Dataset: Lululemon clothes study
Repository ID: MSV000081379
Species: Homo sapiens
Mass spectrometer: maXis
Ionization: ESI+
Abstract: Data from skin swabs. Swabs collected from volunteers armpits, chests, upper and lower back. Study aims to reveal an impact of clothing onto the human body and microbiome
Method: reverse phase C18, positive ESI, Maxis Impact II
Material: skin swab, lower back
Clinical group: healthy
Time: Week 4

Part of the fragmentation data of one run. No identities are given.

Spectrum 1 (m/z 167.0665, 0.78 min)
MAJOR [above 15% of base peak]: m/z 120.0814; 121.0880; 123.1214; 148.9827; 167.0684
MINOR [below 15%]: m/z 132.0777

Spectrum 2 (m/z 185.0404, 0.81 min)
MAJOR [above 15% of base peak]: m/z 102.0980; 127.0434; 139.0753; 142.0858; 161.0455; 185.0412
MINOR [below 15%]: m/z 96.0803; 105.0713; 107.0855; 114.0537; 131.9061; 142.9559; 143.1107; 145.0853; 149.0629; 149.0994; 151.0560; 158.0096; 162.0047; 166.9801; 167.0315; 167.0676; 167.0856

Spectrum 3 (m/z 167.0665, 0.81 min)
MAJOR [above 15% of base peak]: m/z 80.0474; 84.9642; 88.9559; 95.0854; 100.0738; 112.0464; 120.0790; 127.0389; 130.9746; 144.0007; 148.0701; 149.0702; 150.0176; 167.0683

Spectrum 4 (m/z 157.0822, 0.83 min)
MAJOR [above 15% of base peak]: m/z 86.0942; 111.0766; 113.0604; 129.9804; 141.0549; 146.0319; 157.0828
MINOR [below 15%]: m/z 84.9616; 120.9828; 138.0227; 150.0590

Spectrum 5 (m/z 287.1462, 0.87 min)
MAJOR [above 15% of base peak]: m/z 113.0594; 116.0743; 121.0396; 157.0869; 163.0784; 164.0667; 183.0167; 196.9531; 212.0760; 226.1173; 227.0346; 241.0320; 243.0551; 250.8979; 252.0031; 269.9981; 272.0997; 272.1655; 273.0960; 285.1293
MINOR [below 15%]: m/z 119.0866; 154.0442; 176.1503; 227.0990; 235.1750; 245.1398; 251.2387; 271.1741

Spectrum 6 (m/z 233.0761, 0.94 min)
MAJOR [above 15% of base peak]: m/z 139.0986; 153.1114; 188.0540; 201.1113; 202.9796; 217.0999; 218.0749; 219.1378; 227.0587; 233.0769
MINOR [below 15%]: m/z 86.0979; 123.1256; 136.9298; 137.0231; 141.0833; 143.0748; 146.0438; 146.0631; 165.0094; 165.0426; 173.0795; 179.0779; 186.1119; 188.1168; 213.9713; 216.1353; 217.0820; 217.1436

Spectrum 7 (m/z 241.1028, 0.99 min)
MAJOR [above 15% of base peak]: m/z 113.0583; 149.1310; 163.0812; 164.0898; 196.0656; 207.0744; 223.0943; 224.1276; 225.1185; 241.1059
MINOR [below 15%]: m/z 188.9783; 209.0623; 209.0882; 223.2043; 237.0052

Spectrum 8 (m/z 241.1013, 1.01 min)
MAJOR [above 15% of base peak]: m/z 113.0604; 128.0667; 165.0964; 189.1261; 223.0466; 237.0205; 241.1037
MINOR [below 15%]: m/z 111.0808; 128.1163; 129.1009; 154.0715; 175.0053; 185.0159; 196.0516; 196.1381; 225.1125

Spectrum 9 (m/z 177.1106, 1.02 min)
MAJOR [above 15% of base peak]: m/z 97.0641; 97.9692; 106.0657; 119.0650; 125.0022; 129.1032; 140.0963; 141.0926; 142.1078; 150.0370; 153.0893; 158.9420; 158.9710; 159.1003; 159.9706; 160.1066; 161.0125; 161.0302; 177.1120
MINOR [below 15%]: m/z 113.9621; 118.9412; 162.0908

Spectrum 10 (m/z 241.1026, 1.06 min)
MAJOR [above 15% of base peak]: m/z 97.0646; 127.0726; 133.1302; 149.0216; 156.0754; 181.0421; 181.0716; 205.0134; 207.1318; 208.0902; 219.0201; 223.0556; 223.9905; 231.0585; 235.1113; 241.1060
MINOR [below 15%]: m/z 115.0789; 164.0797; 168.0626; 188.0023; 189.0523; 194.0270; 233.0030; 239.0638

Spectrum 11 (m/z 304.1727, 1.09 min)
MAJOR [above 15% of base peak]: m/z 110.0714; 113.0611; 114.0655; 115.1131; 123.0417; 164.0541; 171.0264; 217.0293; 225.1214; 229.0919; 232.0463; 243.0611; 246.0889; 248.0170; 250.0566; 260.0491; 265.9300; 270.1064; 286.0652; 286.1461; 302.3297
MINOR [below 15%]: m/z 200.9815; 243.0275; 267.0191; 268.1331; 268.1690; 287.0840; 294.9239

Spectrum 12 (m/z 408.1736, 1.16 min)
MAJOR [above 15% of base peak]: m/z 146.0626; 156.0798; 159.0269; 159.0972; 160.0935; 181.0870; 182.0557; 183.0190; 183.1114; 187.1062; 188.0696; 189.0734; 202.0834; 205.0957; 206.1005; 207.0994; 225.1130; 226.0659; 230.1655; 233.0732; 235.0249; 237.0718; 249.1465; 297.0059; 322.1056; 330.2193; 336.0130; 357.1616

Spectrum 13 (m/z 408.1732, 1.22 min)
MAJOR [above 15% of base peak]: m/z 98.0580; 126.0890; 144.0819; 146.0521; 164.0950; 171.0629; 183.1032; 184.1016; 188.0699; 189.0726; 205.0991; 206.0956; 207.1003; 208.1161; 209.0738; 209.1142; 225.1126; 226.0729; 237.0666; 243.0028; 257.0392; 260.0974; 303.0817; 306.9702; 317.0516; 326.1835; 363.0470; 392.0634

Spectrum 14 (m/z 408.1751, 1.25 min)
MAJOR [above 15% of base peak]: m/z 181.0713; 183.0960; 188.0707; 189.0739; 205.0979; 206.1005; 207.1096; 208.0927; 226.0664; 255.0695; 265.1541; 269.2787; 291.0682; 349.1389; 361.1895; 366.8623
MINOR [below 15%]: m/z 170.0613; 212.0209; 225.1062; 251.1061; 257.0292; 292.8956; 313.0215; 370.8476; 387.1767; 388.8164; 389.0442; 408.1793

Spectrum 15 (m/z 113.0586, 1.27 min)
MAJOR [above 15% of base peak]: m/z 85.0612; 113.0605

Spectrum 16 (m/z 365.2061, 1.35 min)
MAJOR [above 15% of base peak]: m/z 101.0242; 110.0756; 146.0567; 179.0112; 181.0473; 181.1358; 183.0614; 183.0976; 183.1219; 188.0689; 189.0690; 204.0961; 205.0966; 205.1444; 206.0895; 206.1049; 207.0571; 224.1006; 245.0823; 251.0929; 253.0888; 253.1188; 262.1213; 264.0950; 296.0055; 313.1662; 319.0259; 336.0578

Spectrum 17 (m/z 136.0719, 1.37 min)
MAJOR [above 15% of base peak]: m/z 136.0738
MINOR [below 15%]: m/z 90.9351

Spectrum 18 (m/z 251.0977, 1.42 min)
MAJOR [above 15% of base peak]: m/z 117.0869; 123.0768; 153.0914; 154.0465; 169.1197; 177.1268; 183.0990; 205.1298; 207.0538; 215.0530; 215.9915; 218.1421; 231.0881; 234.1498; 234.9488; 235.0404; 241.0101; 249.1091; 251.0967
MINOR [below 15%]: m/z 159.0748; 205.7921; 214.9012

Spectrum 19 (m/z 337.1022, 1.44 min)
MAJOR [above 15% of base peak]: m/z 120.0817; 141.0900; 147.0754; 175.0654; 179.0055; 181.0684; 183.0460; 183.1011; 223.1124; 224.1031; 225.1179; 232.1306; 232.9962; 243.9591; 258.1699; 263.0856; 304.9732; 319.1319; 321.2772; 328.9325; 335.1705; 337.1043
MINOR [below 15%]: m/z 295.0086; 319.2742; 334.7696

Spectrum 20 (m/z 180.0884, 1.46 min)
MAJOR [above 15% of base peak]: m/z 107.0894; 118.0479; 124.0373; 124.0516; 125.0443; 142.0641; 143.1009; 143.9598; 144.1080; 147.0441; 157.9717; 159.0297; 160.9289; 162.0795; 163.0707; 163.9391; 163.9977; 165.0501; 168.0726; 171.0862; 175.9865
MINOR [below 15%]: m/z 135.0787

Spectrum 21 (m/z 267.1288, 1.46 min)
MAJOR [above 15% of base peak]: m/z 109.0644; 136.0758; 143.1080; 153.0718; 155.0865; 172.0590; 180.0945; 207.0941; 207.1400; 222.9422; 246.0041; 249.0617; 249.1501; 250.1130; 250.1570; 250.2169; 252.0979; 258.0518; 261.0710; 265.1378; 267.1311
MINOR [below 15%]: m/z 164.0692; 182.0534; 215.0327; 221.1291; 233.1552; 239.0788; 250.0720

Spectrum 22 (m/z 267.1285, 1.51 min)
MAJOR [above 15% of base peak]: m/z 183.0959; 267.1320
MINOR [below 15%]: m/z 97.0665; 105.0386; 113.9663; 114.0910; 196.0013; 209.0132; 218.0749; 221.0197; 222.1136; 224.1274; 231.1400; 235.0470; 239.0359; 244.0281; 245.0651; 248.0859; 249.0812; 250.1415; 250.2108; 251.1063; 251.2325; 253.8022; 256.9272; 257.0931; 265.0732

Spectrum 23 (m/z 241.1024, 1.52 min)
MAJOR [above 15% of base peak]: m/z 95.0872; 111.0409; 117.8879; 129.0918; 137.1280; 149.0968; 165.0964; 181.0663; 204.0250; 224.0628; 227.0887; 228.0741; 236.0678; 241.1041
MINOR [below 15%]: m/z 196.0599; 215.0242; 223.1298

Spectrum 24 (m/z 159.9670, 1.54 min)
MAJOR [above 15% of base peak]: m/z 90.9788; 97.0629; 97.9593; 99.0900; 100.0777; 102.9751; 113.0985; 113.9631; 114.0918; 115.1087; 123.0637; 125.9569; 125.9838; 141.0924; 141.9645; 142.0951; 144.0049; 147.9634; 159.9679
MINOR [below 15%]: m/z 112.9355; 115.9971; 118.0480; 125.0912; 141.9361; 157.0271

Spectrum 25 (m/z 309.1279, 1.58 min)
MAJOR [above 15% of base peak]: m/z 309.1314
MINOR [below 15%]: m/z 83.0867; 114.0832; 137.0649; 143.1057; 150.0514; 157.0819; 165.1295; 181.0740; 195.1017; 197.0761; 198.0614; 209.0620; 212.9993; 223.1058; 231.1338; 235.0102; 240.1331; 247.0830; 266.9439; 267.1294; 274.2458; 283.0315; 289.1450; 307.0674; 307.2070; 307.3571

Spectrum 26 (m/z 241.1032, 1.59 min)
MAJOR [above 15% of base peak]: m/z 84.0461; 126.9601; 158.1595; 165.0886; 181.0445; 181.0692; 196.0598; 206.0666; 218.0453; 232.0551; 241.1046

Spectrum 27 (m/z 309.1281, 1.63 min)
MAJOR [above 15% of base peak]: m/z 309.1300
MINOR [below 15%]: m/z 117.0914; 129.0714; 175.0789; 176.0658; 181.0805; 191.0782; 193.1207; 193.1646; 197.1209; 208.1129; 212.0268; 222.1194; 223.1357; 226.9986; 238.0670; 249.0717; 252.1297; 256.1266; 264.0625; 274.0876; 275.1734; 276.9867; 291.0514; 293.2094

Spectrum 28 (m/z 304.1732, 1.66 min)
MAJOR [above 15% of base peak]: m/z 113.0586; 114.0626; 129.0555; 167.1058; 174.0027; 188.0783; 195.0876; 213.0776; 215.1349; 225.0045; 228.1791; 230.0752; 231.0822; 233.0815; 239.0448; 239.1002; 243.1400; 255.0693; 264.0493; 275.0277; 283.0312; 285.0450; 288.1568; 298.0953
MINOR [below 15%]: m/z 173.0897; 217.1932; 220.9010; 245.0118

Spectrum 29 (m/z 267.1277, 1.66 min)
MAJOR [above 15% of base peak]: m/z 93.0705; 109.0810; 125.1000; 129.9892; 171.0156; 174.9892; 179.0776; 181.1302; 185.0671; 191.1000; 203.0701; 244.0308; 249.0683; 249.1123; 251.1249; 253.1328; 265.1410

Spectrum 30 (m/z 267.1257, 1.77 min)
MAJOR [above 15% of base peak]: m/z 109.0439; 119.0846; 120.0820; 139.0517; 183.0735; 200.0256; 249.0724; 267.1291
MINOR [below 15%]: m/z 94.9883; 191.0784; 209.0796; 226.1176; 226.1536; 232.1192; 238.9684; 246.0140; 251.1538; 251.1791; 262.9702

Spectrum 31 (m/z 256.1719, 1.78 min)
MAJOR [above 15% of base peak]: m/z 239.1498
MINOR [below 15%]: m/z 97.0568; 97.1058; 112.0484; 130.0667; 163.0761; 171.1827; 178.2316; 196.1047; 197.1295; 199.0607; 201.8747; 209.0652; 211.0307; 211.1435; 219.1144; 220.0647; 222.1108; 237.0819; 240.1057; 240.1514; 241.1653

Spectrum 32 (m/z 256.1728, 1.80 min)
MAJOR [above 15% of base peak]: m/z 128.8861; 133.0844; 151.1033; 197.1238; 239.1504; 241.1590
MINOR [below 15%]: m/z 89.0554; 97.1019; 109.1041; 119.0824; 123.0837; 123.1168; 140.0798; 163.0659; 164.0770; 177.1113; 179.1019; 188.0622; 195.0965; 198.0112; 198.1093; 214.0704; 237.0634; 237.1830; 238.1071; 238.2269; 240.1480; 254.3165

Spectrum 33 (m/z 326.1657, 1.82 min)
MAJOR [above 15% of base peak]: m/z 95.0329; 112.0813; 117.1023; 129.1021; 156.0755; 165.0991; 166.0869; 181.0851; 185.0865; 193.1321; 194.9463; 208.1621; 209.0912; 210.1147; 245.0779; 249.1318; 251.0687; 253.1620; 255.0461; 255.1113; 263.0897; 265.1400; 278.0952; 281.1522; 283.7695; 294.1859; 295.2115; 324.1080

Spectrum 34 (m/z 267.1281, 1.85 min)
MAJOR [above 15% of base peak]: m/z 137.0791; 153.0868; 205.0162; 206.9655; 249.1111; 267.1268
MINOR [below 15%]: m/z 114.0557; 149.0944; 157.1045; 163.0430; 165.0529; 170.1368; 178.0959; 189.0768; 207.0973; 209.0536; 219.0524; 240.9951; 248.1174; 248.9493; 250.9391; 258.1034

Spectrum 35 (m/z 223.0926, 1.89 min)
MAJOR [above 15% of base peak]: m/z 223.0955
MINOR [below 15%]: m/z 84.0808; 160.9644; 168.0727; 174.0817; 177.0794; 181.0795; 188.1058; 200.9672; 205.0446; 205.1016; 207.0628

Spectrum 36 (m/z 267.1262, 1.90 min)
MAJOR [above 15% of base peak]: m/z 267.1302
MINOR [below 15%]: m/z 97.0665; 110.0233; 113.0561; 120.0797; 133.0842; 153.0917; 158.0970; 161.0579; 165.0887; 180.0973; 181.2108; 183.0653; 187.0639; 194.0240; 196.1212; 205.0874; 209.0736; 210.0827; 224.1006; 224.1334; 227.0857; 231.1339; 249.1849; 250.0281; 254.1100; 257.1411; 264.0431

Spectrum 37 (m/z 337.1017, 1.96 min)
MAJOR [above 15% of base peak]: m/z 97.0648; 129.1035; 173.0887; 181.1067; 199.1313; 202.0788; 204.0027; 209.9793; 223.0610; 223.0930; 223.1273; 231.0619; 274.0554; 294.1862; 305.1764; 307.1416; 318.1025; 327.6603; 337.1057
MINOR [below 15%]: m/z 151.0954; 154.0916; 227.1073; 237.0823; 246.9899; 248.1461; 275.1840; 304.1544; 335.1720

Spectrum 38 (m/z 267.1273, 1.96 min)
MAJOR [above 15% of base peak]: m/z 93.0728; 99.0486; 204.0767; 211.0860; 251.1826; 267.1304
MINOR [below 15%]: m/z 116.0682; 123.0420; 154.0694; 166.1193; 193.1074; 203.1418; 207.1092; 208.1049; 209.1145; 217.0796; 221.0795; 229.0894; 231.0982; 237.0516; 241.0698; 248.0551; 249.0661; 249.1275; 249.2044; 252.1873

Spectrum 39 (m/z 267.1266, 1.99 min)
MAJOR [above 15% of base peak]: m/z 120.0808; 131.0839; 151.0412; 207.1031; 210.0684; 217.0704; 223.0704; 227.0078; 232.0645; 239.0268; 249.0770; 249.1160; 250.1511; 267.1275
MINOR [below 15%]: m/z 119.0933; 137.0768; 137.9782; 178.0986; 187.0995; 191.0701; 191.1087; 208.2338; 223.0139; 227.1999; 233.1336; 265.1188; 265.1447

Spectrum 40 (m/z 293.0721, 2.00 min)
MAJOR [above 15% of base peak]: m/z 139.0393; 140.0394; 156.0327; 156.0750; 165.0526; 194.0542; 208.0609; 215.9622; 229.0794; 239.1340; 240.0434; 249.0827; 250.0885; 279.0150; 279.8040; 289.9851; 291.0922; 293.0756
MINOR [below 15%]: m/z 110.9756; 123.0304; 123.0459; 128.0822; 161.0476; 189.0107; 203.1410; 206.0464; 245.1645; 265.0695

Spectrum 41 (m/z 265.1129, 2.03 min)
MAJOR [above 15% of base peak]: m/z 109.0685; 130.0495; 146.0484; 173.0661; 175.0365; 202.0921; 203.0672; 205.0984; 219.0745; 225.1239; 249.0337; 255.0628; 257.0385; 265.1154
MINOR [below 15%]: m/z 113.0496; 118.0846; 120.0621; 168.9877; 187.0800; 205.0642; 208.0580; 210.0679; 228.0647; 246.8105; 247.1109; 248.1639; 249.1060; 249.1449

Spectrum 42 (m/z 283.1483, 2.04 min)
MAJOR [above 15% of base peak]: m/z 83.0249; 125.0999; 139.0443; 145.0801; 147.0344; 151.0874; 169.0136; 193.1232; 205.0357; 205.1698; 207.0768; 217.1286; 222.0776; 223.1413; 228.8835; 236.1133; 239.0558; 239.1340; 240.1359; 264.0767; 276.1451; 283.1501
MINOR [below 15%]: m/z 135.0763; 159.1125; 225.1180; 247.1200; 252.1483; 265.1341

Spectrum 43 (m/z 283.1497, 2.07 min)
MAJOR [above 15% of base peak]: m/z 223.0904; 225.1096; 283.1519
MINOR [below 15%]: m/z 76.0142; 84.0775; 127.0751; 129.0493; 139.0826; 145.1001; 154.0943; 163.0740; 164.1056; 175.1191; 177.0986; 190.0837; 191.1203; 193.1243; 202.1328; 207.0979; 227.0985; 243.0965; 247.1811; 251.0725; 265.1464; 265.8464; 266.1192; 267.1143; 267.1403

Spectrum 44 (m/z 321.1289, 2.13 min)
MAJOR [above 15% of base peak]: m/z 93.0397; 119.0857; 136.0687; 156.0452; 161.0690; 165.1166; 181.0497; 185.0806; 187.1208; 198.1089; 201.1646; 208.0925; 213.0165; 232.0367; 234.0736; 236.0827; 252.0661; 257.0673; 263.1148; 279.0450; 280.1639; 293.1237; 302.1837; 303.0151; 303.1642; 303.1919; 304.1844; 319.2068

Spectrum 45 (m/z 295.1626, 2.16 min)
MAJOR [above 15% of base peak]: m/z 129.0929; 130.1231; 136.0765; 137.0554; 138.0603; 147.0802; 161.0727; 162.0599; 184.0578; 185.0805; 193.0428; 194.0458; 195.0819; 210.1139; 211.1139; 219.1108; 224.9684; 233.0752; 236.0091; 237.0889; 257.0416; 258.1571; 264.0846; 273.1219; 278.0975; 286.0678; 293.1917; 295.1612

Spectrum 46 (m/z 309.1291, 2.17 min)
MAJOR [above 15% of base peak]: m/z 309.1313
MINOR [below 15%]: m/z 86.0995; 98.9749; 103.0396; 114.0342; 115.0551; 121.0964; 131.0859; 140.0795; 174.9996; 183.0515; 183.0730; 187.0800; 195.0153; 195.0959; 206.0293; 215.0588; 231.1327; 233.1452; 251.1437; 259.1629; 264.1527; 273.1878; 281.1347; 291.1732; 293.2430; 307.1264; 307.2381

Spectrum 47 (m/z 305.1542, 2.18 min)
MAJOR [above 15% of base peak]: m/z 99.0462; 113.0584; 115.0765; 122.0418; 129.1015; 133.0081; 137.0600; 138.0647; 143.1198; 160.0382; 180.0783; 197.0523; 201.1533; 209.0272; 216.0793; 253.0757; 259.0732; 273.1056; 278.0711
MINOR [below 15%]: m/z 94.0394; 171.0911; 181.0524; 200.1293; 207.0739; 214.0204; 235.0465; 241.0410; 258.1348

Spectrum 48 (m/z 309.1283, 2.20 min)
MAJOR [above 15% of base peak]: m/z 185.0794; 309.1308
MINOR [below 15%]: m/z 99.0404; 120.0797; 133.0496; 153.0571; 169.0137; 169.0474; 172.0617; 179.0005; 187.1129; 197.0845; 206.1181; 229.0736; 230.0905; 251.1232; 254.0813; 258.9805; 263.1280; 264.1919; 267.1978; 268.0840; 272.0307; 276.0659; 279.1251; 301.0910; 307.0953; 307.1626

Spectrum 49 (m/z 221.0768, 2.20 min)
MAJOR [above 15% of base peak]: m/z 169.0422; 173.0977; 183.0652; 184.0014; 185.0835; 187.0938; 193.0708; 196.0793; 206.0781; 211.0497; 221.0766
MINOR [below 15%]: m/z 110.9737; 146.9959; 147.0852; 151.9922; 153.0546; 155.0469; 161.0123; 166.0931; 167.0029; 168.0417; 173.0112; 179.0831; 184.0743; 187.1537; 197.0873; 203.0657; 218.0806

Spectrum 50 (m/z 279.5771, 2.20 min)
MAJOR [above 15% of base peak]: m/z 113.0645; 116.9061; 164.0437; 165.0681; 173.0112; 178.1356; 181.0445; 183.0598; 184.0770; 185.0820; 191.0231; 204.0533; 207.0698; 211.0593; 220.0584; 221.0788; 226.0215; 237.1066; 242.0967; 251.0935; 253.1077; 255.0377; 259.0656; 265.0179; 266.0434; 268.0720; 269.0598; 277.0782

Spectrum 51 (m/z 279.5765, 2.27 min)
MAJOR [above 15% of base peak]: m/z 84.0807; 97.0310; 98.9749; 125.0599; 155.0517; 161.0097; 167.0800; 172.0406; 183.0434; 183.1108; 185.0814; 186.0518; 186.0826; 189.0271; 191.0697; 203.1410; 214.0436; 219.0083; 223.0521; 223.0959; 232.0593; 234.0797; 259.0620; 268.0706; 268.1571; 270.1517; 272.0173; 277.0807
